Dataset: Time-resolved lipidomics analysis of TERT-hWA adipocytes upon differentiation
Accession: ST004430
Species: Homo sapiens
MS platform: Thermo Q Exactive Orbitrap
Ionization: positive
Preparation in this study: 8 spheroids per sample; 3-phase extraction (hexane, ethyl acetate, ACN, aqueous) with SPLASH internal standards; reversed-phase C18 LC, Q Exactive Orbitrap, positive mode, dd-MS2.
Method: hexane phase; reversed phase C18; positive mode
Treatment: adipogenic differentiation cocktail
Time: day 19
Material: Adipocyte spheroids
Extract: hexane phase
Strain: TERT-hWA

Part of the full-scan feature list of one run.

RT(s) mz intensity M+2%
631 359.859 3.7e4 -
631 497.831 3.3e4 -
631 286.202 3.2e4 -
634 368.883 1.2e5 -
634 547.472 1.2e5 -
634 285.243 4.4e4 -
637 708.563 1.9e5 -
637 663.362 1.2e5 -
637 680.385 1.1e5 -
637 429.844 5.5e4 -
637 283.226 4.5e4 -
637 400.903 4.4e4 -
637 319.285 3.3e4 -
639 819.531 2.6e5 -
639 607.391 2.5e5 -
639 796.563 2.4e5 -
639 745.491 2.3e5 -
639 821.410 2.2e5 -
639 721.508 1.9e5 -
639 743.392 1.5e5 -
639 777.569 1.4e5 -
639 889.396 1.3e5 -
639 796.526 1.2e5 -
639 707.492 1.1e5 -
639 963.588 8.4e4 -
639 811.382 8.1e4 -
639 974.809 7.6e4 -
639 647.418 6.3e4 -
639 393.288 5.9e4 -
639 670.411 5.7e4 -
639 780.634 5.6e4 -
639 836.529 5.5e4 -
639 368.872 5.2e4 -
639 421.889 5.0e4 -
639 329.230 4.6e4 -
639 269.175 4.4e4 -
639 565.818 4.2e4 -
639 439.872 3.8e4 -
642 784.525 1.5e5 -
642 708.429 1.0e5 -
642 580.494 8.7e4 -
642 495.220 8.5e4 -
642 295.227 6.1e4 -
642 997.570 4.5e4 -
642 432.281 3.5e4 -
642 287.154 3.4e4 -
642 284.993 3.2e4 -
642 322.296 3.2e4 -
645 1075.713 1.9e5 28
645 352.233 5.5e4 -
645 541.451 4.8e4 -
645 304.300 4.6e4 -
645 283.176 4.0e4 -
647 608.526 1.3e5 -
647 280.838 3.5e4 -
647 280.176 3.0e4 -
650 533.455 5.8e4 -
650 740.765 4.3e4 -
650 545.458 3.8e4 -
653 613.481 1.0e5 -
653 742.762 3.1e4 -
656 629.456 1.3e5 -
656 615.488 4.6e4 -
656 699.796 3.5e4 -
658 1073.310 1.7e5 61
658 1072.309 1.5e5 -
658 299.258 3.8e4 -
658 480.354 3.4e4 -
661 359.205 1.3e5 -
661 334.223 3.5e4 -
661 563.371 3.0e4 -
661 286.274 2.7e4 -
664 550.219 2.1e5 32
664 374.063 2.0e5 -
664 518.515 7.0e4 -
664 576.557 4.5e4 -
664 455.314 3.4e4 -
664 356.910 3.1e4 -
664 313.236 3.0e4 -
666 626.536 2.8e5 -
666 532.441 1.7e5 -
666 560.472 1.2e5 -
666 553.370 5.9e4 -
669 619.435 2.0e5 -
669 513.372 4.5e4 -
669 560.424 3.3e4 -
669 385.235 3.2e4 -
669 257.100 3.1e4 -
672 585.449 6.1e4 -
672 521.398 3.9e4 -
672 294.264 3.2e4 -
672 285.131 3.1e4 -
672 318.228 3.1e4 -
672 407.284 3.0e4 -
672 312.230 2.9e4 -
675 253.216 3.2e4 -
675 392.374 2.5e4 -
677 741.565 9.6e4 -
677 736.610 8.4e4 -
677 572.489 6.0e4 -
677 764.638 4.6e4 -
677 391.108 3.5e4 -
677 757.539 3.3e4 -
677 577.445 3.2e4 -
677 294.192 2.9e4 -
680 710.593 6.3e4 -
680 422.385 3.0e4 -
683 715.549 1.0e5 -
683 620.438 7.3e4 -
683 520.474 5.7e4 -
685 271.033 7.0e4 -
685 643.492 5.5e4 -
685 738.625 5.0e4 -
685 358.332 2.7e4 -
685 365.346 2.5e4 -
685 265.142 2.4e4 -
688 408.230 9.1e4 -
688 438.349 6.1e4 -
688 644.495 5.8e4 -
688 788.555 4.6e4 -
688 293.173 3.7e4 -
688 434.781 3.6e4 -
688 529.462 3.5e4 -
688 337.235 3.2e4 -
688 569.434 2.8e4 -
690 793.509 5.0e4 -
690 389.346 2.5e4 -
693 650.536 2.3e5 -
693 655.492 1.9e5 -
693 908.240 1.4e5 67
693 678.568 8.5e4 -
693 671.466 8.0e4 -
693 634.542 5.6e4 -
693 639.497 4.3e4 -
693 368.265 2.9e4 -
696 699.797 3.0e4 -
698 848.273 1.0e5 -
698 352.103 3.8e4 -
698 317.305 3.0e4 -
701 256.851 4.1e4 -
701 415.187 3.6e4 -
701 546.489 3.4e4 -
701 284.186 3.3e4 -
701 541.451 3.1e4 -
701 408.311 3.0e4 -
704 624.641 2.8e5 -
704 568.579 2.0e5 -
704 610.625 1.8e5 -
704 1096.047 1.7e5 -
704 596.610 1.1e5 -
704 538.800 4.9e4 -
704 949.794 4.0e4 -
704 305.252 3.3e4 -
706 670.562 1.1e5 -
706 675.518 9.9e4 -
706 696.578 4.9e4 -
706 698.594 4.1e4 -
706 436.857 3.5e4 -
706 572.847 3.1e4 -
706 507.859 2.7e4 -
709 660.535 2.2e5 -
709 653.434 1.6e5 -
709 712.235 8.4e4 -
709 637.460 6.5e4 -
709 271.227 3.9e4 -
709 626.216 3.7e4 -
709 301.162 3.7e4 -
709 253.142 3.2e4 -
709 638.537 3.1e4 -
712 532.531 6.7e4 -
712 339.289 5.6e4 -
712 271.115 4.2e4 -
712 281.165 3.7e4 -
712 402.358 3.7e4 -
712 284.993 3.5e4 -
712 286.274 3.1e4 -
714 638.572 2.7e5 -
714 683.486 5.6e4 -
714 259.206 3.7e4 -
714 303.290 3.6e4 -
717 727.470 3.0e5 -
717 751.550 1.8e5 -
717 1146.327 1.2e5 100
717 743.444 1.2e5 -
717 705.487 6.8e4 -
720 549.488 2.2e5 -
720 657.468 1.9e5 -
720 313.274 1.8e5 -
720 311.257 1.5e5 -
720 633.488 9.0e4 -
720 979.758 7.4e4 -
720 474.489 5.7e4 -
720 308.207 4.1e4 -
720 253.216 3.2e4 -
720 300.254 3.1e4 -
720 974.812 2.7e4 -
722 558.510 2.6e5 -
722 717.388 2.0e5 -
722 464.374 1.8e5 -
722 579.441 1.2e5 -
722 376.060 6.9e4 -
722 409.272 3.7e4 -
722 286.201 3.6e4 -
722 330.264 3.1e4 -
722 366.264 3.0e4 -
725 326.342 3.1e4 -
728 641.513 9.6e4 -
728 636.557 7.9e4 -
730 399.178 3.9e4 -
730 313.236 3.2e4 -
733 415.186 3.3e4 -
736 391.107 3.6e4 -
736 480.354 3.3e4 -
736 381.341 3.3e4 -
738 255.059 2.3e5 -
738 260.194 3.6e4 -
738 482.288 2.5e4 -
741 569.434 1.8e5 -
741 269.075 4.8e4 -
741 577.539 4.6e4 -
741 313.162 4.1e4 -
741 267.121 3.8e4 -
744 337.235 3.2e4 -
746 666.567 2.5e5 -
746 694.598 9.2e4 -
746 1047.784 8.7e4 -
746 751.563 4.5e4 -
746 974.812 4.3e4 -
746 567.892 3.4e4 -
749 381.300 1.7e5 -
749 736.645 1.5e5 -
749 725.493 1.1e5 -
749 708.614 9.5e4 -
749 722.629 7.6e4 -
749 355.282 7.2e4 -
749 495.834 5.0e4 -
749 278.269 4.2e4 -
752 551.551 8.0e4 -
754 982.257 1.1e5 85
754 699.476 1.1e5 -
754 769.596 9.0e4 -
754 764.640 8.4e4 -
754 626.579 7.3e4 -
754 521.458 5.7e4 -
754 393.287 4.2e4 -
754 582.862 3.3e4 -
757 640.552 2.3e5 -
757 529.462 2.1e5 -
757 710.630 1.3e5 -
757 766.656 1.2e5 -
757 696.614 8.8e4 -
757 668.582 8.8e4 -
757 766.583 4.6e4 -
757 271.033 4.4e4 -
757 352.248 4.0e4 -
757 429.319 3.3e4 -
757 290.196 3.1e4 -
760 759.554 1.4e5 -
760 597.486 1.2e5 -
760 353.268 1.1e5 -
760 1021.768 9.8e4 -
760 631.546 5.9e4 -
760 299.258 4.9e4 -
760 330.301 4.3e4 -
760 448.291 3.9e4 -
760 421.889 3.6e4 -
760 283.226 3.0e4 -
762 717.564 1.1e5 -
762 706.598 1.0e5 -
762 712.609 9.6e4 -
762 626.493 5.0e4 -
762 311.147 3.9e4 -
762 752.639 3.4e4 -
765 683.522 2.2e5 -
765 770.543 2.1e5 -
765 775.498 1.6e5 -
765 698.593 8.0e4 -
765 803.637 7.6e4 -
765 699.498 5.9e4 -
765 478.179 4.8e4 -
765 326.342 4.3e4 -
768 621.450 2.0e5 -
768 488.504 7.2e4 -
768 740.765 4.8e4 -
768 377.327 4.4e4 -
770 606.788 4.9e4 -
770 300.253 3.6e4 -
773 744.527 2.3e5 -
773 492.441 1.8e5 -
773 749.482 1.7e5 -
773 604.791 6.1e4 -
773 394.302 5.5e4 -
773 765.455 5.5e4 -
773 332.916 4.8e4 -
773 439.872 4.2e4 -
773 567.892 3.7e4 -
773 321.206 3.6e4 -
773 384.347 3.5e4 -
776 590.552 1.7e5 -
776 943.736 9.8e4 -
776 604.565 6.4e4 -
776 346.010 5.4e4 -
776 535.474 4.9e4 -
776 335.175 4.5e4 -
776 256.851 4.2e4 -
776 399.308 4.0e4 -
776 284.994 3.9e4 -
776 278.269 3.6e4 -
776 317.194 3.3e4 -
778 641.839 7.7e4 -
778 569.387 5.3e4 -
778 563.822 4.9e4 -
778 448.351 4.6e4 -
778 270.978 4.5e4 -
778 1099.903 4.4e4 -
778 312.253 4.3e4 -
778 366.264 4.1e4 -
778 820.779 4.0e4 -
778 582.862 3.9e4 -
778 274.164 3.6e4 -
781 896.797 6.2e4 -
781 349.060 5.4e4 -
781 476.906 4.5e4 -
781 389.346 3.8e4 -
781 368.265 3.6e4 -
784 427.847 5.8e4 -
784 786.254 5.6e4 -
784 454.293 5.2e4 -
787 441.298 1.9e5 -
787 666.568 1.6e5 -
787 671.523 1.1e5 -
787 481.285 1.0e5 -
787 514.876 5.2e4 -
787 530.516 5.1e4 -
787 777.813 4.7e4 -
787 694.599 4.2e4 -
787 352.233 3.5e4 -
787 460.306 3.4e4 -
789 351.100 1.7e5 -
789 734.478 5.9e4 -
789 703.547 5.3e4 -
789 687.496 4.5e4 -
789 563.371 3.5e4 -
792 645.507 2.5e5 -
792 469.330 8.5e4 -
792 716.467 6.1e4 -
792 385.235 4.3e4 -
792 391.108 3.9e4 -
795 661.481 7.9e4 -
795 332.840 3.9e4 -
797 659.501 1.5e5 -
797 596.610 1.1e5 -
797 271.033 5.4e4 -
797 293.173 4.4e4 -
797 359.859 4.1e4 -
800 652.672 1.5e5 -
800 638.657 1.5e5 -
800 624.641 7.3e4 -
800 272.259 5.2e4 -
800 436.858 4.4e4 -
800 399.178 4.0e4 -
800 409.272 3.9e4 -
800 421.889 3.8e4 -
800 381.341 3.6e4 -
800 455.314 3.6e4 -
800 285.131 3.1e4 -
803 818.189 1.4e5 60
803 339.289 6.6e4 -
803 719.855 5.1e4 -
805 640.587 2.1e5 -
805 529.462 1.2e5 -
805 577.519 7.7e4 -
805 415.273 7.4e4 -
805 348.990 5.7e4 -
805 422.290 4.1e4 -
805 964.786 4.1e4 -
808 813.659 2.8e5 -
808 787.642 5.7e4 -
808 782.688 5.3e4 -
808 377.326 4.5e4 -
808 429.261 4.4e4 -
808 283.151 3.6e4 -
808 259.206 3.4e4 -
813 607.471 2.2e5 -
813 567.322 6.5e4 -
813 465.377 5.5e4 -
813 332.006 4.2e4 -
813 631.810 3.7e4 -
813 311.147 3.7e4 -
813 257.100 3.7e4 -
816 811.642 9.7e4 -
816 1057.279 9.1e4 -
816 1056.278 7.8e4 -
816 359.254 5.7e4 -
816 350.987 5.4e4 -
816 269.074 5.2e4 -
816 450.358 4.1e4 -
816 272.222 3.9e4 -
816 346.223 3.6e4 -
819 726.287 1.3e5 -
